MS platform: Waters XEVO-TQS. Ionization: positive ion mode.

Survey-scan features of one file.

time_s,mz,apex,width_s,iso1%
432,302.756,3.5e6,114,-
432,302.692,3.5e6,44,-
432,279.202,3.1e6,28,-
432,349.928,3.1e6,108,-
432,265.057,3.0e6,32,-
432,264.865,2.7e6,123,-
432,421.486,2.5e6,63,-
435,344.744,2.9e6,28,-
435,228.126,2.9e6,41,-
435,329.766,2.8e6,38,-
435,264.737,2.8e6,16,-
435,315.685,2.5e6,28,-
438,501.044,3.8e6,250,-
438,457.201,3.5e6,38,-
438,386.923,3.3e6,111,-
438,264.993,2.6e6,54,-
438,430.638,2.5e6,54,-
438,316.069,2.4e6,32,-
438,343.911,2.1e6,32,-
441,350.120,3.9e6,41,-
441,500.788,3.5e6,177,-
441,432.111,3.1e6,44,-
441,446.192,3.0e6,28,-
441,312.165,2.8e6,25,-
441,316.005,2.5e6,25,-
441,225.950,2.4e6,95,-
441,264.801,2.3e6,54,-
444,527.926,3.9e6,19,-
444,501.172,3.6e6,82,-
444,360.233,3.0e6,95,-
444,402.732,2.8e6,70,-
444,430.766,2.5e6,25,-
444,445.424,2.1e6,28,-
447,395.372,2.7e6,51,-
451,304.868,3.0e6,38,-
451,119.830,2.9e6,22,-
451,277.026,2.6e6,47,-
451,301.604,2.4e6,35,-
451,350.696,2.4e6,22,-
451,445.488,2.4e6,38,-
